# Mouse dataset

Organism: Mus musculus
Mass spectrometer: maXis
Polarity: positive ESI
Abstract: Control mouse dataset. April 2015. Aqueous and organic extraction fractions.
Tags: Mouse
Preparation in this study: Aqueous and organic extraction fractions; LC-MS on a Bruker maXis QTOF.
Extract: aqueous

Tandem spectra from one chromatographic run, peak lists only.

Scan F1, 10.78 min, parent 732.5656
ABUNDANT [over 30%]: [376.2755 / 376.7760 / 379.2836]
LESS ABUNDANT [5 to 30%]: [244.1510 / 321.2107 / 339.2212 / 377.2754 / 380.2851]
LOW ABUNDANCE [up to 5%]: [375.2655]

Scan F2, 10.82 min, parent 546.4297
ABUNDANT [over 30%]: [236.1626 / 305.2310 / 397.2819 / 398.2811]
LESS ABUNDANT [5 to 30%]: [265.2462 / 306.2272 / 323.2375 / 339.2919 / 341.2513 / 355.1878 / 368.2800 / 399.2737 / 415.2962 / 453.3150]

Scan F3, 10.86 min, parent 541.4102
ABUNDANT [over 30%]: [223.0488 / 244.1493 / 321.2105 / 339.2189 / 376.2724 / 376.7746]
LESS ABUNDANT [5 to 30%]: [112.0268 / 131.0012 / 198.1257 / 207.1325 / 340.2249 / 363.2641 / 363.7614 / 395.2485]

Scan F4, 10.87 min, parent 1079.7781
ABUNDANT [over 30%]: [367.1947]
LESS ABUNDANT [5 to 30%]: [368.1977 / 369.1985 / 723.4835 / 724.4872]

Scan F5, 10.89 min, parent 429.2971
ABUNDANT [over 30%]: [429.2973]
LESS ABUNDANT [5 to 30%]: [100.0704 / 163.0138 / 187.1618 / 191.1499 / 236.0905 / 269.1511 / 319.1994 / 321.2256 / 338.2053 / 339.2215 / 340.2292 / 355.2010 / 427.2894]

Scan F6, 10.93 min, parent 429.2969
ABUNDANT [over 30%]: [429.2964]
LESS ABUNDANT [5 to 30%]: [119.0886 / 126.0508 / 139.1116 / 142.1302 / 215.1841 / 229.1215 / 239.0384 / 320.1956 / 325.1793 / 326.0952 / 339.2204 / 369.2995 / 427.2905]

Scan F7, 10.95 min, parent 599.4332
ABUNDANT [over 30%]: [319.1938 / 337.2047]
LESS ABUNDANT [5 to 30%]: [320.1983 / 338.2072 / 355.2145 / 543.3403]

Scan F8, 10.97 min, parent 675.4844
ABUNDANT [over 30%]: [319.1949 / 321.2095 / 337.2038 / 339.2187]
LESS ABUNDANT [5 to 30%]: [320.1968 / 322.2122 / 338.2064 / 340.2213 / 355.2143 / 357.2305 / 393.2484 / 395.2433 / 675.4805]
LOW ABUNDANCE [up to 5%]: [356.2225]

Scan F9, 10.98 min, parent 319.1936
ABUNDANT [over 30%]: [319.1934]
LESS ABUNDANT [5 to 30%]: [91.0549 / 95.0842 / 97.0994 / 97.9690 / 109.0980 / 110.9745 / 151.1572 / 169.1059 / 175.1488 / 187.0733 / 221.0878 / 263.2344 / 303.2167]

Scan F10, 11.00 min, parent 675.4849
ABUNDANT [over 30%]: [319.1935 / 321.2093 / 337.2040 / 339.2204]
LESS ABUNDANT [5 to 30%]: [320.1956 / 322.2131 / 323.2235 / 338.2086 / 340.2219 / 355.2148 / 357.2336 / 395.2432 / 675.4832]
LOW ABUNDANCE [up to 5%]: [413.2490]

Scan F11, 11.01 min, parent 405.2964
ABUNDANT [over 30%]: [319.1936 / 337.2025 / 405.2990]
LESS ABUNDANT [5 to 30%]: [105.0692 / 145.1050 / 231.1019 / 235.1098 / 275.1758 / 310.0352 / 320.1974 / 338.2052 / 339.2097 / 345.1881 / 355.2158]

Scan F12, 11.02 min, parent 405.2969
ABUNDANT [over 30%]: [319.1945 / 337.2047 / 405.2987]
LESS ABUNDANT [5 to 30%]: [95.0850 / 145.1024 / 320.1966 / 326.2198 / 334.7304 / 338.2086 / 339.2145 / 355.2184 / 403.2740]
LOW ABUNDANCE [up to 5%]: [216.9453 / 253.0320]

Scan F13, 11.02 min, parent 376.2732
ABUNDANT [over 30%]: [131.0010 / 223.0489 / 321.2091 / 339.2208 / 357.2297]
LESS ABUNDANT [5 to 30%]: [112.0250 / 112.9893 / 121.1001 / 244.1501 / 335.1675 / 337.2092 / 340.2239 / 355.1971 / 358.2381]

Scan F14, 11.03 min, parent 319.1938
ABUNDANT [over 30%]: [319.1934]
LESS ABUNDANT [5 to 30%]: [107.0862 / 110.9751 / 119.0860 / 133.0992 / 147.1129 / 175.0213 / 175.1518 / 186.0509 / 221.0863 / 223.1063 / 239.0967 / 294.1488 / 317.1829]

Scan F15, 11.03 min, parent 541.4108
ABUNDANT [over 30%]: [131.0002 / 223.0493 / 231.1460 / 244.1488 / 321.2122 / 339.2195 / 363.2617 / 363.7672 / 376.2717]
LESS ABUNDANT [5 to 30%]: [112.0281 / 198.1245 / 340.2251 / 375.2617 / 376.7797]

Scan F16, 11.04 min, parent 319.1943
ABUNDANT [over 30%]: [319.1932]
LESS ABUNDANT [5 to 30%]: [97.9653 / 107.0818 / 110.9740 / 119.0843 / 133.0993 / 135.1148 / 149.1296 / 153.0202 / 155.0358 / 163.1441 / 167.0765 / 221.0860 / 281.1461]

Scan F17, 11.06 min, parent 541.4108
ABUNDANT [over 30%]: [112.0260 / 131.0006 / 244.1485 / 321.2062 / 339.2193 / 340.2222 / 363.2655 / 363.7677 / 376.2731 / 376.7763]
LESS ABUNDANT [5 to 30%]: [109.1017 / 207.1343 / 223.0491 / 377.7777]

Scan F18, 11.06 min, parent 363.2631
ABUNDANT [over 30%]: [319.1931 / 321.2076 / 337.2041 / 338.2105]
LESS ABUNDANT [5 to 30%]: [109.0982 / 130.9980 / 241.1052 / 295.1961 / 320.1933 / 322.2288 / 331.2169 / 339.2183 / 340.2232 / 355.2163]

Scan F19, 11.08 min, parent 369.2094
ABUNDANT [over 30%]: [369.2071]
LESS ABUNDANT [5 to 30%]: [97.9643 / 112.9923 / 128.9838 / 161.1337 / 189.0441 / 207.0705 / 261.0692 / 317.1411 / 321.2062 / 323.2418 / 338.2054 / 339.2132 / 367.1922]

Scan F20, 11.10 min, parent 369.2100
ABUNDANT [over 30%]: [339.2092 / 369.2112]
LESS ABUNDANT [5 to 30%]: [110.9720 / 131.0018 / 134.0343 / 211.0735 / 239.0969 / 276.1044 / 279.1233 / 313.9373 / 319.1965 / 321.2133 / 337.2069 / 367.1926]

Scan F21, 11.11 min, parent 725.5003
ABUNDANT [over 30%]: [369.2101]
LESS ABUNDANT [5 to 30%]: [321.2027 / 339.2166 / 367.1919 / 367.2802 / 368.2805 / 368.7838 / 370.2137 / 371.2150 / 376.2760 / 379.2816 / 380.2851 / 381.2826 / 387.2188]

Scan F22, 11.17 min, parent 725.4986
ABUNDANT [over 30%]: [367.1927 / 369.2097]
LESS ABUNDANT [5 to 30%]: [244.1478 / 339.2231 / 365.3030 / 367.2855 / 368.2838 / 368.7866 / 369.2823 / 370.2126 / 371.2619 / 376.2758 / 379.2805 / 383.7789]

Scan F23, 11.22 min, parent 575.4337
ABUNDANT [over 30%]: [319.1938 / 337.2041]
LESS ABUNDANT [5 to 30%]: [119.1059 / 313.2065 / 320.1916 / 321.2063 / 331.2198 / 332.2914 / 338.2038 / 339.2062 / 345.2085 / 355.2155]
LOW ABUNDANCE [up to 5%]: [281.1338 / 375.1680]

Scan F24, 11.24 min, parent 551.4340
ABUNDANT [over 30%]: [295.1931 / 313.2037 / 331.2141 / 376.2714]
LESS ABUNDANT [5 to 30%]: [112.0282 / 223.0468 / 244.1495 / 257.2460 / 296.1994 / 314.2095 / 321.2066 / 332.2239 / 339.2178 / 376.7718]

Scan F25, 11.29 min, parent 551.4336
ABUNDANT [over 30%]: [244.1493 / 295.1940 / 313.2043 / 331.2151 / 376.2712]
LESS ABUNDANT [5 to 30%]: [207.1333 / 257.2446 / 276.2159 / 296.1969 / 321.2088 / 332.2160 / 339.2198 / 375.2636 / 376.7719]

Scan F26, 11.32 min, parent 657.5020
ABUNDANT [over 30%]: [301.2101]
LESS ABUNDANT [5 to 30%]: [257.2474 / 295.1950 / 302.2150 / 313.2050 / 327.2213 / 331.2155 / 351.2283 / 375.2264 / 379.2783]
LOW ABUNDANCE [up to 5%]: [615.4090]

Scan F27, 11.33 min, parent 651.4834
ABUNDANT [over 30%]: [321.2073 / 339.2197 / 369.2114]
LESS ABUNDANT [5 to 30%]: [310.1577 / 313.2024 / 322.2118 / 337.2079 / 340.2260 / 353.2287 / 357.2348 / 370.2138 / 387.2249 / 395.2480 / 651.4830]

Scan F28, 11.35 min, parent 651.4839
ABUNDANT [over 30%]: [321.2089 / 339.2200 / 357.2312]
LESS ABUNDANT [5 to 30%]: [184.0704 / 313.1664 / 319.1900 / 322.2102 / 337.2068 / 340.2257 / 359.2437 / 369.2090 / 375.2250 / 395.2448 / 651.4756]

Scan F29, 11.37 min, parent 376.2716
ABUNDANT [over 30%]: [130.9993 / 295.1927 / 313.2033 / 321.2051 / 331.2132 / 339.2205]
LESS ABUNDANT [5 to 30%]: [112.0255 / 223.0504 / 296.1987 / 314.2125 / 323.2240 / 332.2181 / 341.2401 / 359.2396]

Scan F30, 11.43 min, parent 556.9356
ABUNDANT [over 30%]: [112.0280 / 244.1482 / 245.1566 / 301.2097 / 337.2016 / 359.2439 / 376.2662 / 377.2783 / 378.2872]
LESS ABUNDANT [5 to 30%]: [323.2203 / 331.2140 / 339.2209 / 357.2297 / 377.7791]

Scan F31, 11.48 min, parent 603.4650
ABUNDANT [over 30%]: [321.2101 / 339.2205]
LESS ABUNDANT [5 to 30%]: [319.1942 / 322.2134 / 337.2036 / 340.2233 / 357.2300 / 358.2351]

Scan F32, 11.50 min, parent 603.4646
ABUNDANT [over 30%]: [321.2088 / 339.2205]
LESS ABUNDANT [5 to 30%]: [322.2132 / 340.2233 / 357.2312 / 358.2337]

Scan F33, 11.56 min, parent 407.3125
ABUNDANT [over 30%]: [321.2098 / 339.2196]
LESS ABUNDANT [5 to 30%]: [322.2118 / 340.2233 / 341.2257 / 357.2289 / 358.2313 / 407.3121]
LOW ABUNDANCE [up to 5%]: [229.1196 / 251.1231]

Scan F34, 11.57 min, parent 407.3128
ABUNDANT [over 30%]: [321.2099 / 339.2205]
LESS ABUNDANT [5 to 30%]: [322.2132 / 340.2253 / 357.2306 / 358.2391 / 407.3115]
LOW ABUNDANCE [up to 5%]: [215.1008 / 319.1906 / 341.2262 / 405.2922]

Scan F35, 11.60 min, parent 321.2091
ABUNDANT [over 30%]: [109.0986 / 125.0939 / 135.1179 / 265.1512 / 321.2091]
LESS ABUNDANT [5 to 30%]: [107.0860 / 121.0997 / 149.1311 / 153.1259 / 157.1243 / 163.1506 / 167.0369 / 177.1662 / 247.2410]

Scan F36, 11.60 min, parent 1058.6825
ABUNDANT [over 30%]: [554.5121 / 572.5225 / 573.5279]
LESS ABUNDANT [5 to 30%]: [264.2708 / 272.2558 / 282.2785 / 283.2830 / 300.2863 / 536.4987 / 537.5081 / 555.5139 / 556.5161 / 574.5277 / 734.5866]

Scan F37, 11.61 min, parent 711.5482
ABUNDANT [over 30%]: [327.2263]
LESS ABUNDANT [5 to 30%]: [328.2307 / 339.2215 / 377.2383 / 379.2834 / 381.2952 / 467.7901 / 468.2821]
LOW ABUNDANCE [up to 5%]: [321.2049 / 353.2671 / 407.3152 / 530.4471 / 667.4437 / 668.4315]

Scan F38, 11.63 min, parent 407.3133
ABUNDANT [over 30%]: [321.2096 / 339.2206 / 407.3133]
LESS ABUNDANT [5 to 30%]: [322.2132 / 340.2225 / 357.2304]
LOW ABUNDANCE [up to 5%]: [223.0930 / 337.2039 / 341.2291]

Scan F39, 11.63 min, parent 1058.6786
ABUNDANT [over 30%]: [554.5128 / 572.5223]
LESS ABUNDANT [5 to 30%]: [264.2685 / 282.2762 / 283.2773 / 300.2878 / 536.5001 / 555.5193 / 556.5182 / 573.5214 / 574.5264]
LOW ABUNDANCE [up to 5%]: [314.2693 / 518.4857]

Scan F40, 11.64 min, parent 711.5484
ABUNDANT [over 30%]: [327.2269]
LESS ABUNDANT [5 to 30%]: [167.1357 / 321.2065 / 328.2309 / 339.2210 / 340.2268 / 381.2978 / 407.3139]
LOW ABUNDANCE [up to 5%]: [329.2295 / 351.2366 / 357.2274 / 379.2715 / 408.3165 / 671.4398]

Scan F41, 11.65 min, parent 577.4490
ABUNDANT [over 30%]: [321.2094 / 339.2186 / 340.2293]
LESS ABUNDANT [5 to 30%]: [184.0765 / 295.1924 / 305.2599 / 322.2083 / 331.2113 / 357.2324 / 358.2280 / 389.1075 / 404.3247 / 469.2890 / 491.3451]

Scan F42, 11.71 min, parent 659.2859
ABUNDANT [over 30%]: [659.2843]
LESS ABUNDANT [5 to 30%]: [184.0762 / 327.2183 / 347.2318 / 351.2257 / 377.2390 / 378.2440]
LOW ABUNDANCE [up to 5%]: [203.0205 / 238.0623 / 256.0767 / 336.1768 / 340.2184 / 345.2166 / 365.2333]

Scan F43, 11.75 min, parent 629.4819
ABUNDANT [over 30%]: [347.2244 / 365.2351 / 571.3720]
LESS ABUNDANT [5 to 30%]: [146.9788 / 321.2124 / 323.2416 / 339.2212 / 345.2168 / 348.2280 / 349.2614 / 366.2373 / 367.2386 / 425.3986 / 572.3696]

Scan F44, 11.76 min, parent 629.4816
ABUNDANT [over 30%]: [347.2258 / 365.2356]
LESS ABUNDANT [5 to 30%]: [104.1055 / 146.9806 / 305.2273 / 321.2093 / 327.2245 / 339.2184 / 348.2265 / 359.2607 / 363.2166 / 366.2391 / 571.3723 / 572.3724]

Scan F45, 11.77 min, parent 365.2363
ABUNDANT [over 30%]: [174.9886 / 321.2067 / 339.2181 / 357.2316]
LESS ABUNDANT [5 to 30%]: [152.9959 / 167.0213 / 170.9948 / 199.0051 / 295.1921 / 313.2006 / 322.2095 / 337.2013 / 340.2219 / 358.2407]

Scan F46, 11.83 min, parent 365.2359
ABUNDANT [over 30%]: [321.2078 / 339.2188]
LESS ABUNDANT [5 to 30%]: [121.0132 / 124.9961 / 143.0002 / 153.0296 / 170.9941 / 191.0288 / 322.2108 / 325.2051 / 340.2225 / 341.2243 / 344.2130 / 357.2340]

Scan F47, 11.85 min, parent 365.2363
ABUNDANT [over 30%]: [321.2086 / 339.2200 / 357.2325]
LESS ABUNDANT [5 to 30%]: [142.9986 / 167.0148 / 205.0843 / 226.0500 / 247.0994 / 319.1970 / 322.2086 / 323.2380 / 340.2192 / 348.2270 / 365.2323]

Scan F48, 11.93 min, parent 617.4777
ABUNDANT [over 30%]: [321.2084 / 339.2183 / 353.2352]
LESS ABUNDANT [5 to 30%]: [138.0586 / 252.0876 / 264.2684 / 322.2105 / 331.2131 / 335.2236 / 357.2326 / 371.2444 / 477.9807 / 521.5153 / 540.0092]

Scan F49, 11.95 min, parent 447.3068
ABUNDANT [over 30%]: [447.3046]
LESS ABUNDANT [5 to 30%]: [147.1154 / 183.0352 / 206.0402 / 243.1080 / 261.1144 / 296.0050 / 318.7299 / 321.2168 / 345.2399 / 353.2389 / 357.2275 / 359.2313 / 397.1373]

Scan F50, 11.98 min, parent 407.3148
ABUNDANT [over 30%]: [321.2094 / 339.2194]
LESS ABUNDANT [5 to 30%]: [140.9816 / 219.0983 / 247.1350 / 295.1907 / 322.2101 / 337.2052 / 340.2256 / 357.2315 / 358.2408]
LOW ABUNDANCE [up to 5%]: [233.1013 / 323.2238 / 339.2790]

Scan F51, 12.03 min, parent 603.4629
ABUNDANT [over 30%]: [321.2101 / 339.2199 / 340.2232 / 357.2318]
LESS ABUNDANT [5 to 30%]: [162.9452 / 210.9658 / 245.8028 / 319.1979 / 323.2099 / 333.2971 / 337.2031 / 358.2306 / 530.5208 / 601.4359]

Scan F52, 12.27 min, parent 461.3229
ABUNDANT [over 30%]: [461.3228]
LESS ABUNDANT [5 to 30%]: [112.1218 / 159.1014 / 160.9999 / 162.9909 / 171.0000 / 220.0046 / 232.1348 / 307.2485 / 322.0929 / 333.2719 / 337.2796 / 338.0483 / 341.2256]

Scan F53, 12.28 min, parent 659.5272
ABUNDANT [over 30%]: [349.2408 / 367.2496]
LESS ABUNDANT [5 to 30%]: [292.0974 / 347.2174 / 350.2459 / 351.2371 / 355.2530 / 364.2517 / 364.7619 / 365.9352 / 368.2547 / 373.7597 / 385.2641 / 386.2667]

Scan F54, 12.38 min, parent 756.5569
ABUNDANT [over 30%]: [184.0735 / 756.5579]
LOW ABUNDANCE [up to 5%]: [336.2150 / 753.5497 / 754.0402 / 754.5526]

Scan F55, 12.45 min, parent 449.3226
ABUNDANT [over 30%]: [449.3201]
LESS ABUNDANT [5 to 30%]: [163.1661 / 187.0039 / 187.0338 / 197.0865 / 216.1223 / 323.2227 / 341.2273 / 342.2365 / 390.2821 / 403.1890 / 409.3063 / 421.2624 / 447.2852]

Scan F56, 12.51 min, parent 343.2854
ABUNDANT [over 30%]: [184.0731 / 264.2677]
LESS ABUNDANT [5 to 30%]: [124.9980 / 185.0687 / 265.2705]

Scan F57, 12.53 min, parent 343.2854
ABUNDANT [over 30%]: [184.0724 / 264.2679]
LESS ABUNDANT [5 to 30%]: [125.0009 / 265.2719]

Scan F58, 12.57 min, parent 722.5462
ABUNDANT [over 30%]: [542.4897 / 666.4819]
LESS ABUNDANT [5 to 30%]: [146.9810 / 184.0725 / 502.4949 / 520.5070 / 543.4929 / 667.4843]

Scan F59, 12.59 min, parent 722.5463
ABUNDANT [over 30%]: [542.4899 / 666.4810]
LESS ABUNDANT [5 to 30%]: [146.9810 / 184.0731 / 502.4973 / 520.5054 / 543.4923 / 667.4856]
LOW ABUNDANCE [up to 5%]: [722.5441]

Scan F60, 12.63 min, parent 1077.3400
ABUNDANT [over 30%]: [666.4796 / 725.5533 / 726.5532]
LESS ABUNDANT [5 to 30%]: [146.9826 / 184.0737 / 185.0771 / 542.4908 / 543.4966 / 667.4809 / 668.4865 / 722.5533 / 723.0468 / 727.5659 / 1074.3729]

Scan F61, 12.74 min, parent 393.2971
ABUNDANT [over 30%]: [393.2957]
LESS ABUNDANT [5 to 30%]: [136.9295 / 149.0221 / 162.9447 / 180.9590 / 181.0269 / 184.0704 / 281.1724 / 285.1702 / 293.1794 / 312.2183 / 317.1734 / 362.2576 / 372.2583]

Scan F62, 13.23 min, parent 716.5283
ABUNDANT [over 30%]: [184.0732 / 575.5023 / 576.5042]
LESS ABUNDANT [5 to 30%]: [185.0756 / 306.2805 / 577.5084]
LOW ABUNDANCE [up to 5%]: [237.2198 / 265.2460 / 280.2614]

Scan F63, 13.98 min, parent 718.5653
ABUNDANT [over 30%]: [184.0726]
LESS ABUNDANT [5 to 30%]: [577.5212 / 578.5189 / 718.5719]
LOW ABUNDANCE [up to 5%]: [124.9998 / 185.0763]

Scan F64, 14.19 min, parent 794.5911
ABUNDANT [over 30%]: [184.0737]
LESS ABUNDANT [5 to 30%]: [98.9864 / 146.9829 / 164.0040 / 185.0752 / 310.3105 / 387.2842 / 469.4921 / 492.3563 / 605.5443 / 651.5270 / 655.5653 / 656.5737 / 733.5091]

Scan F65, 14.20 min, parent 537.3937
ABUNDANT [over 30%]: [264.2670 / 282.2755 / 283.2797 / 537.3915]
LESS ABUNDANT [5 to 30%]: [252.1843 / 261.1371 / 265.2676 / 281.2991 / 299.3010 / 300.3061 / 365.9965 / 520.5021 / 522.5248 / 534.5076]

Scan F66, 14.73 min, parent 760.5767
ABUNDANT [over 30%]: [184.0732]
LESS ABUNDANT [5 to 30%]: [125.0006 / 146.9857 / 185.0781 / 314.6890 / 369.2094 / 544.0097 / 558.8666 / 597.3538 / 602.3940 / 644.6700 / 742.4761 / 757.0097 / 760.5690]

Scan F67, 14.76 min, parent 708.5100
ABUNDANT [over 30%]: [495.2645 / 496.2689 / 551.3273 / 552.3309 / 607.3870 / 608.3914 / 663.4467 / 664.4546]
LESS ABUNDANT [5 to 30%]: [439.2054 / 496.3381 / 497.2635 / 553.3341 / 643.5347 / 665.4525]

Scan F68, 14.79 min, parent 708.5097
ABUNDANT [over 30%]: [495.2645 / 551.3260 / 552.3316 / 607.3889 / 608.3946 / 663.4531 / 664.4525]
LESS ABUNDANT [5 to 30%]: [439.2053 / 440.2100 / 496.2692 / 497.2761 / 609.3942 / 665.4528 / 708.5135]

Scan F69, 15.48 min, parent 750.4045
ABUNDANT [over 30%]: [709.3814 / 710.3895 / 711.3819]
LESS ABUNDANT [5 to 30%]: [115.9648 / 164.0144 / 249.0216 / 271.0915 / 340.9793 / 492.6927 / 540.9977 / 653.2969 / 653.4024 / 712.3829 / 747.4644]

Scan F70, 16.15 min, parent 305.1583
ABUNDANT [over 30%]: [305.1583]
LESS ABUNDANT [5 to 30%]: [126.9759 / 128.9616 / 133.0597 / 133.1447 / 147.1185 / 204.1599 / 210.8887 / 217.8940 / 230.8610 / 245.0929 / 253.9011 / 262.2521 / 303.1471]

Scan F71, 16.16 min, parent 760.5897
ABUNDANT [over 30%]: [184.0737]
LESS ABUNDANT [5 to 30%]: [185.0756 / 258.9012 / 356.0789 / 415.9259 / 417.2623 / 441.2250 / 496.7883 / 503.3260 / 655.6641 / 715.0150 / 727.8121 / 758.5884 / 760.5885]

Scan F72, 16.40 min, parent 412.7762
ABUNDANT [over 30%]: [163.0153 / 319.1921 / 321.2086 / 337.2058 / 339.2199 / 345.2065]
LESS ABUNDANT [5 to 30%]: [124.9990 / 136.9294 / 184.0705 / 313.2057 / 320.2007 / 323.2271 / 338.2023 / 347.2224]

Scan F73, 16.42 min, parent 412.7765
ABUNDANT [over 30%]: [163.0158 / 319.1927 / 320.1974 / 337.2041 / 341.2357]
LESS ABUNDANT [5 to 30%]: [124.9986 / 180.9589 / 181.0242 / 338.2120 / 339.2164 / 343.1939 / 347.2269 / 359.2552 / 365.2358]

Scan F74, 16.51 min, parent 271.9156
ABUNDANT [over 30%]: [114.9177 / 156.8882 / 174.9006 / 192.9124]
LESS ABUNDANT [5 to 30%]: [140.9185 / 144.9280 / 158.8907 / 158.9284 / 169.9003 / 180.9224 / 188.9165 / 206.9247 / 214.9129 / 226.8705]

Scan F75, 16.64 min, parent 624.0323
ABUNDANT [over 30%]: [622.0292]
LESS ABUNDANT [5 to 30%]: [540.0054 / 558.0169]
LOW ABUNDANCE [up to 5%]: [393.9731]

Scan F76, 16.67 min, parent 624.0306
ABUNDANT [over 30%]: [622.0286]
LESS ABUNDANT [5 to 30%]: [393.9714 / 540.0063 / 558.0144]
LOW ABUNDANCE [up to 5%]: [455.9871]

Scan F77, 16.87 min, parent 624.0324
ABUNDANT [over 30%]: [622.0285]
LESS ABUNDANT [5 to 30%]: [477.9884 / 540.0038 / 558.0152]
LOW ABUNDANCE [up to 5%]: [393.9683]

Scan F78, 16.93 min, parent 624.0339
ABUNDANT [over 30%]: [622.0287]
LESS ABUNDANT [5 to 30%]: [477.9897 / 540.0056]
LOW ABUNDANCE [up to 5%]: [558.0172]

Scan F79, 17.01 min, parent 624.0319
ABUNDANT [over 30%]: [622.0289]
LESS ABUNDANT [5 to 30%]: [477.9902 / 540.0065]
